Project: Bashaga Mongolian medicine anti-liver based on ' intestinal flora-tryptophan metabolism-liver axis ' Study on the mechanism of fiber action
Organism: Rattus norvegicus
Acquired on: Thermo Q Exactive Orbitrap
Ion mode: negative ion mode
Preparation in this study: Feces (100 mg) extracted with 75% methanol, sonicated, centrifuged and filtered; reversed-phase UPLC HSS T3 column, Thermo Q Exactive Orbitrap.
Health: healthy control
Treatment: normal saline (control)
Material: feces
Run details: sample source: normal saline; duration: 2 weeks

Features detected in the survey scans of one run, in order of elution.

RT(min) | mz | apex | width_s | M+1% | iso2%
4.76 | 215.8682 | 4.0e4 | 31 | - | -
4.76 | 245.0430 | 3.5e4 | 44 | - | -
4.76 | 231.9432 | 3.0e4 | 39 | - | -
4.80 | 291.1240 | 4.5e5 | 9 | - | -
4.80 | 225.0555 | 2.0e5 | 11 | - | -
4.80 | 471.2428 | 2.0e5 | 13 | 30 | -
4.80 | 502.3260 | 1.2e5 | 13 | - | -
4.80 | 209.0848 | 1.1e5 | 9 | - | -
4.80 | 291.1603 | 7.0e4 | 9 | - | -
4.80 | 281.7937 | 6.7e4 | 63 | - | -
4.80 | 529.3201 | 5.5e4 | 9 | - | -
4.80 | 241.9115 | 4.3e4 | 15 | - | -
4.80 | 248.0799 | 3.8e4 | 22 | - | -
4.80 | 214.8905 | 3.7e4 | 35 | - | -
4.80 | 252.9162 | 3.3e4 | 35 | - | -
4.80 | 245.9035 | 3.1e4 | 31 | - | -
4.84 | 526.3213 | 3.4e5 | 11 | 36 | -
4.84 | 327.1813 | 2.2e5 | 9 | - | -
4.84 | 579.2629 | 1.5e5 | 9 | - | -
4.84 | 227.1286 | 9.3e4 | 11 | - | -
4.84 | 485.3271 | 8.1e4 | 13 | - | -
4.84 | 569.3142 | 6.5e4 | 35 | - | -
4.84 | 337.2387 | 6.2e4 | 13 | - | -
4.84 | 209.1543 | 4.4e4 | 15 | - | -
4.84 | 232.8584 | 4.2e4 | 35 | - | -
4.84 | 543.2631 | 4.1e4 | 18 | - | -
4.84 | 275.9060 | 3.0e4 | 31 | - | -
4.84 | 260.8223 | 2.9e4 | 17 | - | -
4.84 | 187.0968 | 2.9e4 | 22 | - | -
4.84 | 180.8304 | 2.6e4 | 18 | - | -
4.87 | 387.2542 | 3.7e5 | 11 | - | -
4.87 | 383.9571 | 2.4e5 | 9 | - | -
4.87 | 381.9600 | 2.1e5 | 9 | - | -
4.87 | 357.2649 | 1.7e5 | 18 | 19 | -
4.87 | 524.3054 | 1.4e5 | 11 | - | -
4.87 | 367.0485 | 1.3e5 | 7 | - | -
4.87 | 335.2230 | 7.2e4 | 20 | - | -
4.87 | 469.2266 | 6.7e4 | 22 | - | -
4.87 | 315.1092 | 6.4e4 | 24 | - | -
4.87 | 395.1531 | 5.8e4 | 9 | - | -
4.87 | 244.8967 | 5.3e4 | 37 | - | -
4.87 | 439.2703 | 5.0e4 | 41 | - | -
4.87 | 508.3362 | 4.5e4 | 39 | - | -
4.87 | 211.9461 | 4.2e4 | 39 | - | -
4.87 | 316.7391 | 4.1e4 | 33 | - | -
4.87 | 147.9167 | 3.3e4 | 26 | - | -
4.87 | 541.3368 | 2.9e4 | 26 | - | -
4.91 | 357.1742 | 4.5e5 | 11 | 22 | -
4.91 | 433.2596 | 2.1e5 | 11 | - | -
4.91 | 399.1484 | 1.8e5 | 9 | - | -
4.91 | 421.3074 | 1.4e5 | 9 | - | -
4.91 | 257.8191 | 1.4e5 | 48 | - | -
4.91 | 397.1682 | 1.2e5 | 31 | - | -
4.91 | 208.9358 | 1.2e5 | 54 | - | -
4.91 | 483.2061 | 1.2e5 | 9 | - | -
4.91 | 321.2073 | 1.1e5 | 9 | - | -
4.91 | 529.3383 | 5.3e4 | 33 | - | -
4.91 | 303.2175 | 5.3e4 | 11 | - | -
4.91 | 303.1637 | 4.9e4 | 17 | - | -
4.91 | 218.8757 | 4.7e4 | 65 | - | -
4.91 | 481.2800 | 4.2e4 | 20 | - | -
4.91 | 541.3744 | 4.0e4 | 20 | - | -
4.91 | 228.7984 | 3.6e4 | 26 | - | -
4.91 | 469.3170 | 3.5e4 | 13 | - | -
4.94 | 435.2756 | 2.3e5 | 11 | - | -
4.94 | 285.1261 | 1.7e5 | 9 | - | -
4.94 | 591.3187 | 1.4e5 | 11 | 46 | -
4.94 | 541.3157 | 9.9e4 | 15 | - | -
4.94 | 483.3327 | 7.0e4 | 13 | - | -
4.94 | 308.1195 | 3.5e4 | 20 | - | -
4.94 | 229.9156 | 3.4e4 | 26 | - | -
4.94 | 278.8532 | 2.9e4 | 15 | - | -
4.94 | 246.8950 | 1.7e4 | 20 | - | -
4.98 | 593.3344 | 3.3e5 | 9 | - | -
4.98 | 389.2699 | 3.2e5 | 11 | 26 | -
4.98 | 475.3067 | 3.0e5 | 26 | 32 | -
4.98 | 515.3020 | 2.7e5 | 11 | 30 | -
4.98 | 251.0923 | 2.4e5 | 9 | - | -
4.98 | 651.4113 | 2.3e5 | 11 | - | -
4.98 | 501.2860 | 1.4e5 | 13 | - | -
4.98 | 317.0667 | 1.2e5 | 9 | - | -
4.98 | 292.6222 | 7.7e4 | 24 | - | -
4.98 | 251.8458 | 6.1e4 | 35 | - | -
4.98 | 506.3571 | 3.5e4 | 17 | - | -
4.98 | 409.2232 | 3.5e4 | 13 | - | -
4.98 | 362.7145 | 3.4e4 | 37 | - | -
4.98 | 188.9120 | 2.9e4 | 35 | - | -
4.98 | 171.0655 | 2.7e4 | 17 | - | -
5.02 | 501.3224 | 3.1e5 | 13 | 32 | -
5.02 | 243.1599 | 2.3e5 | 9 | - | -
5.02 | 306.8157 | 1.7e5 | 50 | - | -
5.02 | 146.9604 | 1.1e5 | 195 | - | -
5.02 | 383.2230 | 1.1e5 | 11 | - | -
5.02 | 373.1688 | 1.1e5 | 13 | - | -
5.02 | 385.2053 | 6.0e4 | 17 | - | -
5.02 | 297.8271 | 4.5e4 | 33 | - | -
5.02 | 248.9217 | 4.3e4 | 20 | - | -
5.02 | 360.7148 | 3.5e4 | 22 | - | -
5.02 | 565.3388 | 2.8e4 | 22 | - | -
5.05 | 280.1244 | 2.4e5 | 63 | - | -
